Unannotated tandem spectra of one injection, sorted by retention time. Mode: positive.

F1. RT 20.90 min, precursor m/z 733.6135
(184.069 100)
(185.042 27)
(186.140 11)
(715.040 4)
(715.659 15)

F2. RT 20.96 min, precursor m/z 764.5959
(184.074 100)
(185.078 44)
(186.078 46)
(187.082 11)
(764.600 7)

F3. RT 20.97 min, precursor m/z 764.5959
(183.972 100)
(184.993 45)
(185.984 40)
(186.962 10)
(187.917 3)

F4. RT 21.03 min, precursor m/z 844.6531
(184.004 61)
(241.010 3)
(247.125 8)
(282.996 5)
(478.412 6)
(504.408 10)
(505.434 6)
(559.519 3)
(578.431 24)
(588.240 3)
(658.727 4)
(659.727 31)
(661.475 4)
(703.083 11)
(703.684 100)
(719.811 5)
(759.909 2)
(782.752 2)
(784.732 29)
(785.804 3)
(786.698 16)
(826.672 2)

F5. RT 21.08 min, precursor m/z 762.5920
(183.986 100)
(185.004 26)
(186.009 7)
(378.233 34)
(385.236 18)
(744.581 7)

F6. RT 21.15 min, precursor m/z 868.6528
(478.532 5)
(502.453 6)
(504.428 100)
(506.140 11)
(530.463 9)
(559.260 7)
(560.087 5)
(566.508 11)
(586.457 32)
(683.748 17)
(733.531 7)
(808.684 67)
(809.851 27)
(810.676 31)

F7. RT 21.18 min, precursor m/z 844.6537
(184.100 21)
(395.464 4)
(478.477 11)
(517.472 6)
(542.882 4)
(544.417 5)
(552.261 5)
(553.642 4)
(588.059 4)
(606.532 2)
(659.704 100)
(702.288 2)
(703.688 82)
(704.799 10)
(784.623 4)
(785.628 7)
(786.647 23)

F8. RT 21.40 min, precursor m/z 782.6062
(184.036 100)
(599.582 4)
(627.718 3)
(641.529 13)
(723.538 14)

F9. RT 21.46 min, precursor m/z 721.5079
(110.880 5)
(120.127 5)
(184.074 100)
(185.079 23)
(190.141 4)
(191.081 5)
(205.767 4)
(273.913 5)
(280.301 14)
(336.315 5)
(343.084 4)
(349.859 5)
(363.283 6)
(390.397 6)
(410.488 5)
(579.534 9)
(660.188 5)

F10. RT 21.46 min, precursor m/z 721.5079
(184.082 71)
(185.077 4)
(281.320 6)
(284.135 3)
(481.206 5)
(522.321 5)
(578.722 20)
(579.772 7)
(580.532 100)
(662.666 6)

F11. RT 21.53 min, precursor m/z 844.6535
(184.101 100)
(339.274 4)
(520.202 5)
(550.299 17)
(608.529 3)
(659.695 77)
(703.646 20)
(786.651 10)
(787.595 2)

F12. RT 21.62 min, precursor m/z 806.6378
(131.087 2)
(136.942 2)
(169.188 2)
(179.983 3)
(184.074 100)
(203.060 2)
(246.090 16)
(254.955 2)
(260.865 2)
(343.196 20)
(350.823 3)
(430.212 2)
(452.403 2)
(459.217 3)
(464.249 3)
(477.227 5)
(617.463 2)
(665.558 13)

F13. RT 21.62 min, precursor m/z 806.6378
(184.045 11)
(246.081 3)
(467.401 2)
(524.420 4)
(621.783 4)
(633.520 5)
(637.501 4)
(663.636 3)
(665.549 100)
(718.931 2)
(747.711 2)
(748.621 55)
(763.488 67)
(764.403 8)
(788.628 4)
(789.553 4)

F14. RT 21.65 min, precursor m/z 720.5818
(184.074 100)
(185.078 24)
(186.078 10)
(720.586 9)

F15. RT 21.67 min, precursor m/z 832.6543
(184.001 32)
(355.077 6)
(411.993 4)
(467.359 5)
(468.388 4)
(576.140 2)
(578.546 3)
(647.802 4)
(659.529 6)
(691.690 7)
(745.550 3)
(772.712 10)
(773.718 16)
(774.610 100)
(775.305 6)
(789.622 3)
(804.118 4)
(813.607 2)
(814.671 4)

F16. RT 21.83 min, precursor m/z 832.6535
(246.066 2)
(266.891 3)
(355.060 5)
(647.629 6)
(659.422 2)
(670.725 2)
(691.564 19)
(773.668 13)
(774.597 100)

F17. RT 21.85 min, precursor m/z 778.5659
(385.327 17)
(386.312 37)
(387.311 25)
(389.325 15)
(390.334 35)
(392.326 70)
(393.317 100)
(394.315 53)
(637.670 3)
(759.781 4)
(760.567 32)

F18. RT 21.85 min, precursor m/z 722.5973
(184.074 100)
(185.078 26)
(186.078 11)

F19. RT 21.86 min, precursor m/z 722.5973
(183.998 100)
(185.017 31)
(186.010 15)

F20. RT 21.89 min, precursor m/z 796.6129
(184.025 100)
(185.012 19)
(186.043 4)
(508.420 2)
(509.421 3)
(526.335 5)
(527.357 10)
(528.323 4)
(737.499 5)

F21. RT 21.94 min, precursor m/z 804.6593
(386.347 17)
(418.264 20)
(419.422 47)
(420.427 46)
(520.626 13)
(565.382 12)
(584.513 12)
(619.743 13)
(635.723 14)
(649.046 26)
(655.411 13)
(663.649 75)
(669.454 13)
(678.669 11)
(743.128 15)
(745.508 19)
(746.702 100)
(761.577 51)
(786.512 13)
(787.658 11)
(794.750 20)
(795.963 17)

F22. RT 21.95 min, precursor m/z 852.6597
(184.137 100)
(185.068 52)
(186.040 20)
(241.131 5)
(254.187 5)
(550.536 4)
(583.489 3)
(621.642 7)
(653.729 14)
(669.586 6)
(699.141 9)
(720.684 11)
(721.654 48)
(748.845 5)
(768.846 5)
(769.508 6)
(770.770 16)
(779.268 3)
(793.595 23)
(794.648 18)
(809.629 7)
(810.996 3)

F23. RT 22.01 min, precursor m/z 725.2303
(184.070 22)
(185.072 34)
(186.015 50)
(221.111 40)
(311.206 35)
(361.350 45)
(364.311 84)
(365.362 34)
(367.347 14)
(386.339 43)
(459.502 19)
(485.375 29)
(548.749 18)
(563.599 15)
(583.776 17)
(600.572 27)
(601.774 13)
(606.009 31)
(626.835 46)
(666.672 26)
(681.707 57)
(682.531 100)

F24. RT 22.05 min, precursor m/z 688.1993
(91.058 22)
(149.045 30)
(167.056 19)
(221.085 25)
(223.081 19)
(225.044 24)
(227.040 23)
(239.096 24)
(241.093 23)
(343.017 37)
(345.016 18)
(356.072 18)
(357.069 60)
(358.070 21)
(359.030 35)
(359.068 21)
(360.030 35)
(361.027 100)
(362.027 46)
(363.026 42)
(431.090 29)
(433.087 20)

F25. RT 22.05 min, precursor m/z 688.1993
(207.155 3)
(221.055 4)
(222.138 3)
(223.135 3)
(283.076 3)
(340.932 5)
(342.117 7)
(343.041 17)
(344.019 6)
(345.102 7)
(355.093 6)
(356.052 9)
(357.055 25)
(358.093 10)
(359.101 12)
(429.108 14)
(430.233 33)
(431.088 100)
(432.107 63)
(433.074 89)
(447.043 3)
(671.123 4)

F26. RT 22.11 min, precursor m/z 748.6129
(184.074 100)
(185.077 26)
(186.078 11)

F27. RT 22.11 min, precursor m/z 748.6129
(183.975 100)
(184.991 26)
(185.977 11)

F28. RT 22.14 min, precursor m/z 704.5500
(95.086 5)
(97.102 4)
(109.102 4)
(184.073 7)
(247.244 3)
(266.258 4)
(266.284 12)
(267.288 12)
(268.291 7)
(285.299 3)
(308.295 3)
(313.273 8)
(314.277 12)
(315.279 6)
(339.290 60)
(340.293 100)
(341.296 67)
(364.262 7)
(365.264 12)
(366.268 9)
(563.539 6)
(686.547 3)

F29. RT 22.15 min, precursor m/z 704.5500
(266.201 2)
(313.233 3)
(314.251 3)
(339.281 20)
(340.248 34)
(341.247 25)
(364.250 73)
(365.230 100)
(366.198 58)
(366.839 3)
(390.228 9)
(391.229 15)
(392.235 11)
(393.269 3)
(394.267 3)
(563.493 8)
(686.494 38)

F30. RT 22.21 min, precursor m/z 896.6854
(292.023 32)
(293.221 6)
(479.287 4)
(492.393 6)
(508.409 16)
(522.410 4)
(529.344 13)
(573.373 28)
(600.281 18)
(616.597 24)
(687.453 18)
(711.786 5)
(755.598 10)
(765.599 10)
(836.225 11)
(837.889 9)
(838.631 100)
(877.400 4)

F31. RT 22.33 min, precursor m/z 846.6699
(183.978 100)
(508.375 5)
(578.414 18)
(661.681 4)
(705.626 19)
(787.611 5)
(788.634 4)

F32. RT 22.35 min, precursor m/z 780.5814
(295.328 3)
(387.252 26)
(388.264 45)
(389.257 35)
(392.257 75)
(393.268 100)
(394.274 52)
(419.328 4)
(420.369 3)
(638.892 4)
(639.593 31)
(762.513 32)

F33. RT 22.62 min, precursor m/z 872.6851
(492.597 2)
(535.975 3)
(589.555 2)
(604.634 2)
(687.688 40)
(731.654 100)
(732.914 2)
(812.557 3)
(813.653 12)
(814.648 4)
(854.712 3)
(872.683 3)

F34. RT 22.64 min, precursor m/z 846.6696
(184.039 8)
(395.328 3)
(648.249 3)
(656.594 2)
(661.592 100)
(698.005 4)
(705.664 66)
(783.103 2)
(787.138 12)
(787.785 20)
(788.654 3)
(803.539 3)

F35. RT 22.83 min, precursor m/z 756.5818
(363.351 18)
(364.316 64)
(365.286 70)
(366.296 25)
(391.346 14)
(392.321 75)
(393.318 100)
(394.311 45)
(615.563 32)
(738.029 2)
(738.643 39)

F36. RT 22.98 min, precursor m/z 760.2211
(149.045 73)
(167.056 34)
(221.085 42)
(225.044 41)
(239.096 36)
(281.052 49)
(283.050 22)
(299.063 100)
(300.063 41)
(301.060 56)
(341.019 21)
(343.017 23)
(355.071 32)
(356.072 19)
(357.069 28)
(359.029 59)
(360.030 32)
(361.027 55)
(415.038 36)
(416.038 24)
(417.035 53)
(431.088 17)

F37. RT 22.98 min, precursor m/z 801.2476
(184.009 100)
(185.015 15)
(186.005 3)
(782.664 20)
(783.653 7)

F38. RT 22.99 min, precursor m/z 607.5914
(299.249 29)
(300.271 34)
(301.274 26)
(346.336 21)
(347.373 38)
(348.371 29)
(551.427 9)
(570.667 5)
(571.721 8)
(572.624 85)
(589.680 12)
(590.589 100)

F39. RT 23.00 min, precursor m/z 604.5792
(299.198 76)
(300.321 3)
(344.318 3)
(345.292 67)
(568.620 4)
(569.538 100)
(570.431 3)
(586.734 11)
(587.637 89)

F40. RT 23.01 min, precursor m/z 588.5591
(225.201 21)
(243.235 16)
(271.339 3)
(272.324 11)
(290.292 9)
(299.258 62)
(300.289 8)
(345.401 11)
(346.368 79)
(568.630 5)
(569.639 26)
(570.603 100)
(571.291 3)

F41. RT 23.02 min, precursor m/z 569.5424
(121.115 3)
(123.141 4)
(135.049 7)
(137.063 5)
(149.056 4)
(151.164 3)
(157.121 4)
(163.206 3)
(207.115 5)
(225.149 58)
(253.265 21)
(270.312 4)
(271.268 100)
(299.343 9)
(327.303 17)
(495.396 8)

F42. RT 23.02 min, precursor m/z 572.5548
(123.137 7)
(135.074 12)
(136.106 7)
(137.029 8)
(149.068 7)
(151.080 5)
(158.186 5)
(225.129 47)
(226.162 41)
(227.201 7)
(254.268 25)
(255.253 23)
(256.253 7)
(272.254 88)
(273.268 100)
(274.237 23)
(299.222 10)
(300.217 12)
(328.219 14)
(329.301 16)
(497.545 13)
(498.478 5)

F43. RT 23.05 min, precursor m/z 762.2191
(149.045 25)
(151.042 9)
(167.056 11)
(184.074 100)
(221.085 10)
(225.044 10)
(239.095 9)
(281.052 12)
(283.050 12)
(294.316 83)
(299.063 22)
(300.063 18)
(301.060 30)
(343.016 11)
(357.069 13)
(359.029 10)
(360.029 10)
(361.027 24)
(362.028 10)
(363.026 10)
(417.036 16)
(419.034 11)

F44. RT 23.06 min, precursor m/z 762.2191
(184.012 52)
(281.012 68)
(282.031 49)
(283.031 84)
(283.994 30)
(285.080 16)
(294.295 100)
(343.010 20)
(344.128 10)
(356.359 14)
(357.120 25)
(429.076 10)
(430.098 23)
(431.084 63)
(432.061 33)
(433.109 34)
(504.241 17)
(505.133 65)
(506.181 50)
(507.115 59)
(620.664 11)
(638.667 15)

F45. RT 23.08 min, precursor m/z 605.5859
(188.231 3)
(299.247 32)
(300.257 54)
(342.304 7)
(345.377 2)
(346.337 32)
(347.375 43)
(570.701 10)
(571.600 100)
(572.540 2)
(588.539 13)
(589.567 87)

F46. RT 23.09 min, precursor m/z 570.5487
(121.155 6)
(123.013 6)
(135.015 12)
(136.050 4)
(137.035 7)
(149.047 10)
(151.026 6)
(158.132 5)
(207.244 5)
(225.130 58)
(226.230 17)
(254.265 28)
(255.250 13)
(272.265 100)
(273.253 45)
(299.252 15)
(300.226 8)
(328.311 16)
(329.348 9)
(496.568 5)
(497.557 7)
(570.550 51)

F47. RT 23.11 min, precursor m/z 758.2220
(91.058 8)
(147.066 4)
(149.045 54)
(167.056 21)
(184.074 3)
(221.085 30)
(223.064 5)
(225.044 32)
(239.096 29)
(281.052 46)
(285.011 13)
(295.104 3)
(299.063 100)
(326.966 5)
(341.019 32)
(344.977 16)
(355.071 43)
(359.029 75)
(415.038 54)
(429.090 18)
(475.005 7)
(503.108 5)

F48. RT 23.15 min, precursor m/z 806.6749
(294.263 4)
(364.236 8)
(390.318 3)
(392.260 100)
(392.919 3)
(415.302 63)
(418.372 4)
(420.263 2)
(421.402 4)
(443.413 5)
(538.349 2)
(665.564 24)
(776.861 3)
(788.593 17)

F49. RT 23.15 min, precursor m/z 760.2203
(149.045 57)
(167.056 24)
(184.074 72)
(221.085 36)
(225.044 30)
(239.096 32)
(281.052 48)
(299.063 100)
(300.063 44)
(301.060 59)
(341.019 22)
(355.071 41)
(356.071 23)
(357.069 36)
(359.029 51)
(360.030 25)
(361.027 47)
(415.038 36)
(416.038 26)
(417.036 47)
(429.090 24)
(431.088 35)

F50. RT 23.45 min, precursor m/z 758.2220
(149.045 39)
(167.056 13)
(184.073 6)
(221.085 32)
(223.064 4)
(225.044 28)
(239.096 25)
(281.052 46)
(285.010 7)
(295.103 6)
(299.063 100)
(341.018 24)
(344.977 9)
(355.071 54)
(359.029 60)
(365.306 4)
(366.309 6)
(394.341 4)
(415.038 59)
(429.090 33)
(475.004 6)
(503.108 18)

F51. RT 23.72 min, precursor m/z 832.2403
(149.045 29)
(167.056 11)
(184.074 3)
(221.085 33)
(225.044 20)
(239.096 29)
(267.000 3)
(281.052 22)
(285.011 22)
(295.104 2)
(299.063 52)
(326.967 2)
(341.019 12)
(344.978 10)
(355.071 100)
(359.030 29)
(373.082 2)
(400.986 8)
(415.038 24)
(418.997 7)
(429.090 7)
(489.057 2)

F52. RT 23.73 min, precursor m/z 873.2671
(184.036 4)
(506.271 6)
(556.356 3)
(574.569 5)
(627.595 3)
(629.817 3)
(630.664 13)
(677.033 5)
(687.671 14)
(689.499 9)
(731.685 100)
(732.577 40)
(797.023 3)
(813.555 22)
(829.619 89)
(830.603 71)
(838.599 3)
(851.330 3)
(855.603 11)

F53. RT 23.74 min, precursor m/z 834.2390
(149.045 57)
(167.056 23)
(221.085 48)
(222.086 12)
(225.044 31)
(239.096 48)
(241.093 12)
(281.052 30)
(285.010 33)
(287.008 12)
(299.063 64)
(300.063 25)
(301.060 29)
(344.977 12)
(355.071 100)
(356.072 47)
(357.069 70)
(359.030 32)
(360.030 16)
(361.027 21)
(415.038 19)
(417.036 21)

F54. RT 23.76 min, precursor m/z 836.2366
(146.982 12)
(149.045 22)
(167.056 10)
(221.085 13)
(225.043 11)
(239.096 17)
(241.092 10)
(285.010 9)
(287.008 10)
(299.063 18)
(300.063 12)
(301.060 24)
(355.071 23)
(356.071 21)
(357.068 43)
(358.069 19)
(359.068 10)
(361.027 16)
(417.035 11)
(652.601 100)
(653.604 13)
(776.594 40)

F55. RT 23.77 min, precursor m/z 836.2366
(266.894 4)
(268.017 3)
(268.965 6)
(281.025 8)
(282.012 6)
(283.014 10)
(284.002 3)
(343.073 3)
(355.057 24)
(356.086 23)
(357.067 49)
(358.047 19)
(359.072 13)
(431.077 6)
(432.119 3)
(504.093 3)
(505.088 7)
(506.103 3)
(507.185 5)
(652.635 5)
(776.621 100)
(777.624 44)

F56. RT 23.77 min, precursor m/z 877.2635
(183.989 19)
(310.215 2)
(508.278 2)
(531.351 8)
(577.516 4)
(608.646 3)
(636.691 3)
(638.139 3)
(681.462 5)
(692.521 6)
(735.668 100)
(736.659 73)
(773.556 8)
(815.434 4)
(817.725 12)
(818.639 16)
(819.636 3)

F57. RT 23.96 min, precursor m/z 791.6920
(184.002 100)
(185.003 28)
(185.982 9)
(772.725 4)
(773.776 10)

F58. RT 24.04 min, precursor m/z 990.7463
(341.264 6)
(404.321 10)
(444.276 5)
(611.716 3)
(618.971 11)
(632.573 13)
(648.753 34)
(666.491 11)
(696.676 3)
(736.231 2)
(892.791 11)
(914.082 3)
(934.263 34)
(945.716 6)
(961.014 4)
(972.843 17)
(973.790 5)
(990.753 100)

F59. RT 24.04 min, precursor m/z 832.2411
(125.000 2)
(149.045 22)
(167.056 9)
(184.074 100)
(185.077 14)
(186.078 4)
(221.085 23)
(225.044 15)
(239.096 21)
(267.000 3)
(281.052 18)
(285.010 15)
(299.062 41)
(341.019 10)
(344.977 8)
(355.071 77)
(359.029 22)
(400.986 7)
(415.037 16)
(418.996 4)
(429.089 6)
(489.061 2)

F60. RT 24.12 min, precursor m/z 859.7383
(184.014 67)
(185.076 16)
(268.115 38)
(386.270 25)
(475.432 47)
(542.322 13)
(600.688 28)
(601.411 100)
(615.395 50)
(618.537 15)
(620.538 19)
(636.288 31)
(645.741 17)
(660.623 20)
(689.414 17)
(699.452 14)
(801.649 29)
(830.032 57)
(831.157 17)
(839.510 30)
(840.638 41)
(841.739 69)

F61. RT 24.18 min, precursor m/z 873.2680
(268.270 4)
(283.120 3)
(559.485 7)
(574.710 6)
(630.638 3)
(633.568 4)
(722.682 4)
(731.579 72)
(732.627 22)
(749.594 9)
(750.625 10)
(796.567 6)
(797.755 3)
(813.387 71)
(814.574 27)
(829.487 100)
(830.488 18)
(842.894 3)
(844.864 3)
(851.573 6)
(855.688 3)
(866.944 4)

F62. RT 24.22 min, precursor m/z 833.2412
(184.022 100)
(185.040 12)
(221.150 4)
(267.022 9)
(267.963 3)
(281.013 21)
(282.020 15)
(341.041 5)
(342.097 2)
(355.046 72)
(356.068 60)
(415.051 2)
(429.155 7)
(430.109 10)
(503.056 7)
(504.183 11)
(577.182 2)
(578.242 4)
(804.058 5)
(814.681 37)
(815.570 6)
(816.338 4)

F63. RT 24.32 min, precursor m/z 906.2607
(147.066 3)
(149.045 40)
(167.056 16)
(207.033 3)
(221.085 48)
(225.044 43)
(239.096 43)
(267.000 4)
(281.052 24)
(285.011 27)
(295.104 5)
(299.063 55)
(341.019 34)
(344.978 8)
(355.071 100)
(359.030 88)
(400.986 11)
(415.038 19)
(418.996 10)
(429.090 33)
(475.005 6)
(489.057 3)

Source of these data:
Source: Homo sapiens
MS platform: LTQ Orbitrap Velos
Study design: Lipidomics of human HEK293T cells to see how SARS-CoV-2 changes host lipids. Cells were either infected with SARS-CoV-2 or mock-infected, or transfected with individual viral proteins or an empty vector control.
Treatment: mock infection
Strain: HEK293T-ACE2
Material: cells
Dataset: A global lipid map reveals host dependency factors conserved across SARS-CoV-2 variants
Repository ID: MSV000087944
